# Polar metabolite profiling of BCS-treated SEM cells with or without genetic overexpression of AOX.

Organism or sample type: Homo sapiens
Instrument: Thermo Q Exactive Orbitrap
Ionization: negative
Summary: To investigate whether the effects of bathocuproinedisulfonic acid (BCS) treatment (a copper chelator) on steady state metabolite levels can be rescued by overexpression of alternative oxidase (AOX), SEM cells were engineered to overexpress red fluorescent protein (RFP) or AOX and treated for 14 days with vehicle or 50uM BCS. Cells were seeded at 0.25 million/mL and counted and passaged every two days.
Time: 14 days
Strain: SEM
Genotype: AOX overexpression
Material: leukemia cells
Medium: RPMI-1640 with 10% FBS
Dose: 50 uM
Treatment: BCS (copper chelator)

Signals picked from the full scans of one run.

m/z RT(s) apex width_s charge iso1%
151.981 196 2.9e5 53 - -
413.959 196 2.9e5 15 - -
287.997 196 2.3e5 16 - -
131.035 196 1.8e5 20 - -
106.995 196 1.2e5 6 - -
672.910 196 9.9e4 21 - -
163.113 196 8.4e4 27 - -
493.878 196 6.6e4 20 - -
290.979 198 7.6e5 21 1 11
167.994 198 1.1e6 16 - -
320.973 198 8.1e5 12 - -
321.965 198 4.9e5 13 - -
383.966 198 4.5e5 24 - -
322.980 198 3.6e5 52 1 24
186.004 198 2.4e5 13 - -
148.946 198 1.2e5 16 - -
163.985 198 1.0e5 7 - -
94.995 198 9.2e4 12 - -
212.002 198 8.9e4 15 - -
299.044 198 8.7e4 10 - -
400.948 198 8.7e4 15 - -
98.967 198 8.5e4 15 - -
282.252 198 6.9e4 3 - -
161.009 199 3.5e5 18 - -
204.976 199 2.2e5 9 - -
212.973 199 1.9e5 13 - -
150.998 199 1.5e5 10 - -
135.056 199 1.4e5 6 - -
261.149 199 1.0e5 21 - -
321.974 199 8.2e4 12 - -
125.996 199 7.7e4 7 - -
288.015 201 6.8e4 12 - -
89.024 201 8.8e5 61 - -
448.920 201 2.8e5 26 - -
153.988 201 2.1e5 10 - -
71.014 201 2.1e5 28 - -
584.909 201 1.8e5 6 - -
908.838 201 1.8e5 10 - -
151.999 201 1.6e5 15 - -
298.047 201 9.0e4 51 - -
324.976 201 8.8e4 3 - -
504.915 202 8.4e4 9 - -
135.030 202 7.1e5 109 - -
552.934 202 3.5e5 10 - -
88.004 202 1.5e5 90 - -
145.051 202 1.4e5 19 - -
158.126 202 1.4e5 10 - -
130.017 202 1.3e5 6 - -
159.066 202 1.0e5 10 - -
185.028 202 1.0e5 7 - -
145.014 202 8.9e4 16 - -
554.934 204 8.2e4 9 - -
178.984 204 3.9e5 9 - -
398.002 204 2.9e5 34 - -
148.988 204 2.6e5 7 - -
152.982 204 2.3e5 6 - -
379.007 204 2.3e5 31 - -
135.002 204 1.7e5 66 - -
207.995 204 1.5e5 27 - -
169.014 204 1.4e5 10 - -
126.990 204 1.0e5 10 - -
553.940 204 7.2e4 10 - -
463.904 205 8.1e4 4 - -
461.907 205 6.1e5 33 - -
209.002 205 3.8e5 58 - -
106.995 205 2.1e5 15 - -
878.866 205 1.8e5 7 - -
404.929 205 1.1e5 20 - -
248.080 205 1.0e5 6 - -
213.186 205 9.7e4 6 - -
626.954 205 7.6e4 7 - -
854.887 207 1.1e6 24 - -
876.868 207 4.3e5 19 - -
153.988 207 2.6e5 6 - -
886.858 207 2.4e5 15 - -
137.036 207 1.7e5 12 - -
127.967 207 1.2e5 10 - -
109.987 207 1.1e5 6 - -
855.890 208 3.9e5 19 - -
427.174 208 3.0e5 9 - -
188.952 208 1.7e5 6 - -
276.980 208 1.6e5 18 - -
108.994 208 1.4e5 6 - -
216.933 210 4.4e5 27 - -
140.971 210 2.0e5 13 - -
367.971 211 8.1e5 33 1 17
366.978 211 1.3e6 31 - -
426.913 211 7.7e5 12 - -
168.966 211 4.1e5 36 - -
153.988 211 4.0e5 6 - -
462.901 211 2.9e5 34 - -
426.706 211 2.6e5 10 - -
154.014 211 1.9e5 19 - -
125.997 211 1.5e5 9 - -
341.957 211 1.3e5 9 - -
148.946 211 1.2e5 12 - -
414.937 212 1.5e5 9 - -
427.999 212 1.2e5 12 - -
152.971 213 1.4e6 49 - -
294.960 213 1.2e6 26 - -
150.986 213 8.5e5 32 - -
191.020 213 3.6e5 37 - -
85.029 213 2.9e5 36 - -
520.962 213 2.5e5 10 - -
367.980 213 1.8e5 15 - -
402.967 213 1.2e5 6 - -
149.043 213 1.2e5 12 - -
427.015 214 3.1e5 22 - -
427.879 214 1.6e5 15 - -
844.897 214 3.8e5 13 - -
220.018 214 3.5e5 6 - -
275.987 214 3.0e5 9 - -
392.986 214 2.7e5 28 - -
295.963 214 1.7e5 13 - -
94.996 216 4.8e5 6 - -
229.954 216 4.5e5 22 - -
290.957 216 3.0e5 7 - -
414.918 216 2.3e5 6 - -
269.049 216 1.8e5 13 - -
430.929 217 1.1e6 39 - -
184.952 217 4.5e5 15 - -
856.884 217 3.6e5 19 - -
186.965 217 3.3e5 9 - -
113.960 217 2.8e5 13 - -
105.019 217 2.8e5 111 - -
308.960 217 1.4e5 16 - -
426.860 218 3.6e5 10 - -
101.024 219 1.2e6 10 - -
293.967 219 1.2e6 43 - -
151.963 219 9.3e5 46 - -
130.023 219 6.3e5 10 - -
339.961 219 6.2e5 31 - -
73.029 219 4.7e5 12 - -
212.965 219 4.6e5 10 - -
92.014 219 3.5e5 18 - -
108.975 219 2.1e5 18 - -
199.948 219 2.1e5 16 - -
178.929 219 1.9e5 18 - -
277.144 219 1.6e5 6 - -
243.989 220 1.3e5 6 - -
111.009 220 1.2e6 16 - -
260.923 220 6.0e5 31 - -
106.996 220 4.8e5 10 - -
141.955 220 4.7e5 10 - -
106.736 220 3.9e5 24 - -
190.970 220 3.8e5 16 - -
293.952 220 3.8e5 4 - -
291.956 222 1.5e6 31 - -
170.958 222 1.5e6 50 - -
114.968 222 1.1e6 50 - -
136.004 222 8.8e5 26 - -
112.987 222 6.3e5 7 - -
156.966 222 5.7e5 21 - -
120.009 222 4.6e5 76 - -
184.969 222 4.6e5 13 - -
82.996 222 4.5e5 13 - -
151.993 222 2.8e5 10 - -
99.009 223 9.2e5 13 - -
153.007 223 6.7e5 25 - -
340.953 223 6.5e5 31 - -
220.018 223 4.1e5 6 - -
295.964 223 2.9e5 4 - -
152.983 224 7.7e5 19 - -
195.003 224 6.3e5 81 - -
87.996 224 5.3e5 6 - -
155.962 224 3.8e5 26 - -
94.996 226 1.3e6 7 - -
153.988 226 1.0e6 10 - -
164.017 226 6.4e5 9 - -
148.997 226 3.3e5 6 - -
258.003 227 1.1e6 6 - -
128.964 227 8.4e5 35 - -
127.971 227 7.4e5 19 - -
248.973 227 5.3e5 3 - -
824.911 229 1.3e6 35 - -
268.046 229 1.3e6 32 - -
167.988 229 9.2e5 35 - -
618.957 229 7.6e5 6 - -
416.946 229 5.9e5 11 - -
350.953 230 3.3e5 9 - -
106.995 230 1.2e6 10 - -
154.993 230 5.5e5 7 - -
156.966 230 5.4e5 6 - -
383.950 230 4.4e5 4 - -
278.982 230 3.8e5 6 - -
262.987 232 9.3e5 7 - -
395.035 233 1.6e6 12 - -
153.988 233 1.2e6 6 - -
594.978 233 8.5e5 4 - -
155.976 235 1.0e6 12 - -
201.001 235 9.4e5 7 - -
154.995 235 8.9e5 10 - -
353.974 235 5.7e5 8 - -
124.987 236 1.6e6 19 - -
94.996 236 1.4e6 7 - -
202.987 236 9.6e5 13 - -
138.002 236 9.6e5 15 - -
350.964 236 7.0e5 10 - -
153.988 238 1.4e6 6 - -
152.983 238 1.4e6 6 - -
127.971 238 6.8e5 6 - -
87.996 239 1.5e6 16 - -
259.970 239 1.4e6 12 - -
138.992 239 1.3e6 9 - -
157.123 239 7.5e5 6 - -
153.007 239 7.4e5 12 - -
594.977 239 4.2e5 7 - -
108.003 241 1.1e6 7 - -
173.006 241 8.6e5 6 - -
151.963 241 6.4e5 6 - -
278.983 241 5.3e5 3 - -
243.985 242 1.2e6 6 - -
112.987 242 1.2e6 26 - -
139.023 242 1.1e6 7 - -
170.991 242 6.5e5 10 - -
618.955 244 8.3e5 6 - -
261.958 244 7.1e5 5 - -
394.743 245 1.3e6 5 - -
262.983 245 1.2e6 4 - -
205.974 245 1.3e6 22 - -
176.984 245 8.8e5 7 - -
305.978 245 8.0e5 7 - -
185.960 245 7.5e5 10 - -
307.022 246 1.1e6 12 - -
257.939 246 7.5e5 4 - -
197.481 246 9.4e5 13 - -
197.977 246 8.6e5 6 - -
246.985 246 7.1e5 5 - -
136.004 246 5.6e5 7 - -
273.961 249 5.6e5 23 - -
228.008 249 1.2e6 9 - -
294.960 249 8.9e5 14 - -
399.960 249 5.4e5 4 - -
396.021 251 1.1e6 26 - -
180.988 251 1.2e6 6 - -
189.991 251 1.1e6 26 - -
155.976 251 1.0e6 9 - -
91.022 251 7.9e5 6 - -
258.998 252 1.5e6 10 - -
88.106 252 9.8e5 23 - -
189.979 252 8.6e5 10 - -
394.882 253 1.5e6 13 - -
153.988 254 1.5e6 7 - -
164.017 254 1.3e6 10 - -
283.263 254 9.1e5 4 - -
139.029 254 7.3e5 6 - -
430.931 255 7.7e5 13 - -
200.013 255 1.5e6 12 - -
202.987 255 1.3e6 22 - -
823.915 257 1.4e6 15 - -
257.863 257 1.2e6 6 - -
286.971 257 7.2e5 8 - -
257.937 259 1.2e6 6 - -
176.984 260 1.2e6 12 - -
141.985 260 1.1e6 7 - -
222.982 260 9.9e5 6 - -
263.973 260 6.1e5 6 - -
430.933 261 5.7e5 6 - -
795.940 261 1.5e6 6 - -
154.996 261 1.4e6 7 - -
200.983 261 1.1e6 7 - -
149.997 261 1.1e6 9 - -
246.985 261 1.0e6 4 - -
151.993 264 1.0e6 7 - -
258.025 265 1.1e6 13 - -
140.990 266 9.8e5 26 - -
201.996 266 8.9e5 6 - -
188.984 267 1.4e6 26 - -
353.974 267 1.3e6 6 - -
212.017 268 1.5e6 18 - -
154.995 268 1.3e6 10 - -
155.988 268 8.7e5 10 - -
243.989 268 8.4e5 11 - -
305.978 270 1.2e6 15 - -
175.975 270 1.0e6 6 - -
382.947 271 1.2e6 7 - -
189.979 273 1.1e6 15 - -
396.021 275 1.6e6 18 - -
229.016 276 1.0e6 4 - -
246.984 276 8.2e5 6 - -
812.923 277 1.6e6 9 - -
108.003 279 1.5e6 13 - -
199.991 279 1.2e6 6 - -
353.974 279 1.1e6 13 - -
241.974 279 1.0e6 6 - -
88.218 279 6.8e5 7 - -
273.961 281 7.7e5 16 - -
88.106 283 1.5e6 34 - -
229.015 283 1.4e6 6 - -
235.977 283 1.3e6 28 - -
167.988 283 1.2e6 9 - -
307.022 284 1.6e6 7 - -
173.006 285 1.5e6 16 - -
207.982 285 1.4e6 19 - -
335.016 285 1.1e6 7 - -
214.995 286 1.5e6 12 - -
338.957 287 1.3e6 6 - -
141.985 287 1.2e6 9 - -
261.220 289 6.9e5 6 - -
352.980 289 1.4e6 10 - -
200.984 289 9.8e5 6 - -
243.988 290 9.2e5 14 - -
176.984 290 1.5e6 9 - -
246.985 290 1.2e6 15 - -
185.965 290 1.1e6 10 - -
241.974 290 1.0e6 8 - -
229.016 292 1.2e6 9 - -
307.128 293 1.1e6 12 - -
335.016 296 1.6e6 6 - -
228.997 298 1.6e6 11 - -
212.017 298 1.3e6 9 - -
199.991 298 1.1e6 10 - -
260.013 299 9.2e5 10 - -
260.968 299 1.4e6 7 - -
307.014 300 1.1e6 6 - -
138.968 301 1.4e6 16 - -
139.029 301 9.8e5 9 - -
138.943 301 9.3e5 9 - -
141.985 302 1.0e6 7 - -
234.969 304 1.5e6 12 - -
176.984 304 9.3e5 7 - -
275.012 308 1.0e6 7 - -
241.974 309 1.3e6 6 - -
246.984 311 6.5e5 3 - -
228.996 311 1.5e6 10 - -
257.865 311 1.5e6 5 - -
88.218 312 9.5e5 9 - -
174.099 312 9.1e5 7 - -
306.842 312 7.1e5 4 - -
243.989 313 7.0e5 6 - -
169.995 314 1.6e6 7 - -
353.973 315 1.3e6 10 - -
140.990 317 1.4e6 6 - -
244.007 317 9.2e5 4 - -
235.977 318 1.1e6 11 - -
335.016 318 1.1e6 5 - -
275.012 320 1.4e6 9 - -
197.977 320 1.3e6 7 - -
234.969 324 1.5e6 6 - -
175.485 324 1.3e6 7 - -
335.016 324 1.3e6 6 - -
168.045 324 1.2e6 6 - -
78.905 326 1.4e6 102 - -
170.991 326 1.3e6 7 - -
258.025 327 1.5e6 7 - -
120.999 328 1.4e6 12 - -
140.990 328 1.2e6 12 - -
173.006 331 1.6e6 7 - -
200.013 331 1.5e6 13 - -
108.003 331 1.4e6 16 - -
112.987 331 1.2e6 15 - -
273.961 337 8.1e5 18 - -
123.986 337 1.3e6 10 - -
306.842 337 7.6e5 3 - -
88.108 339 1.4e6 9 - -
278.983 339 1.4e6 9 - -
155.976 339 1.2e6 10 - -
199.991 340 1.3e6 6 - -
151.994 340 1.3e6 10 - -
184.022 342 1.5e6 9 - -
188.984 342 1.0e6 6 - -
234.969 343 1.3e6 9 - -
305.978 343 9.8e5 4 - -
263.973 343 7.5e5 4 - -
416.946 345 6.6e5 6 - -
594.978 346 1.5e6 8 - -
230.008 346 1.3e6 4 - -
148.994 346 8.4e5 7 - -
382.964 346 7.9e5 7 - -
394.895 347 1.6e6 6 - -
182.999 347 1.1e6 15 - -
319.003 347 5.3e5 3 - -
248.973 347 4.3e5 153 - -
595.985 349 3.3e5 8 - -
273.999 349 1.0e6 22 - -
157.123 349 9.7e5 147 - -
122.025 349 7.6e5 30 - -
299.034 349 3.3e5 4 - -
348.996 349 2.4e5 4 - -
322.981 349 1.7e5 6 - -
625.951 350 3.6e5 24 - -
123.015 350 1.5e6 9 - -
283.264 350 1.3e6 59 - -
379.978 350 1.1e6 17 - -
395.174 350 6.3e5 9 - -
258.091 350 3.0e5 8 - -
110.025 350 2.7e5 22 - -
294.993 350 2.7e5 11 - -
288.917 350 2.6e5 67 - -
161.036 350 2.5e5 16 - -
257.875 350 2.5e5 3 - -
586.992 352 1.4e6 24 - -
293.175 352 4.1e5 141 - -
91.022 352 1.5e6 18 - -
106.996 352 4.7e5 15 - -
154.996 352 4.4e5 10 - -
171.139 352 4.2e5 138 - -
152.985 352 3.5e5 10 - -
93.034 352 3.3e5 16 - -
165.019 352 2.4e5 22 - -
